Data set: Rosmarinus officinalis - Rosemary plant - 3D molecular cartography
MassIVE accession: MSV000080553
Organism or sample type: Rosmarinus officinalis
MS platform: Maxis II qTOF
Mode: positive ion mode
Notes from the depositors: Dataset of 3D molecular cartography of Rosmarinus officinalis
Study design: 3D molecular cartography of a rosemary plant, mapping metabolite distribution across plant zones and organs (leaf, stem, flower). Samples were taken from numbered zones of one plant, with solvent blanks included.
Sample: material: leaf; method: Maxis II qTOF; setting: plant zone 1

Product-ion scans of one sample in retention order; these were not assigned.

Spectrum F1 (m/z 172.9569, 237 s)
102.9513 29
131.9288 100
149.9424 40
171.0641 7

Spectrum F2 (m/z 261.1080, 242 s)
140.9882 4
192.0150 26
238.0399 19
261.1068 100

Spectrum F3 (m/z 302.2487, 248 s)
164.1065 96
171.8870 4
279.9087 17
302.2444 100

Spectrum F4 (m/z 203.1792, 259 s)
81.0686 12
95.0849 26
119.0862 14
133.1066 13
158.9869 14
192.0123 3
203.1818 100

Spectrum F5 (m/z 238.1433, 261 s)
147.9941 35
156.0130 31
169.0861 25
178.1213 62
188.0278 38
189.0132 39
204.0376 88
208.0309 100
213.0484 30
224.9593 16
238.1404 98

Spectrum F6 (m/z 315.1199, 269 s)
92.9884 1
119.0494 1
134.1684 1
168.0049 5
168.9958 1
183.0334 2
248.2098 1
254.0547 4
257.0376 2
265.0448 1
272.0678 11
282.0563 4
285.0433 2
299.0572 1
300.0626 28
301.0734 1
313.1672 1
315.1183 100

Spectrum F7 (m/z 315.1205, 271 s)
121.0621 1
163.0406 1
168.0097 1
183.0214 1
217.0248 2
254.0441 1
257.0510 1
257.9788 1
271.0890 1
272.0684 3
273.0959 1
282.0524 3
292.3399 1
299.0495 2
299.9655 1
300.0641 15
300.1032 1
315.1201 100

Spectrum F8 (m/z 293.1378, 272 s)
117.0338 10
145.0300 18
149.0602 5
177.0528 100
177.0741 22
178.0585 3

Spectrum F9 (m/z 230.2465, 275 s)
205.2627 4
230.2441 100

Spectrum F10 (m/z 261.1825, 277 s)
110.0592 11
131.9370 6
161.0917 9
261.1830 100

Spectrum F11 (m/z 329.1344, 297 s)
201.0948 10
241.1200 15
267.9296 4
283.1808 8
284.1786 7
329.1369 100

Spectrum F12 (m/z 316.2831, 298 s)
109.1083 13
121.0970 8
176.9884 7
251.9981 5
274.1448 5
280.2680 9
298.1811 8
298.2944 7
316.2834 100
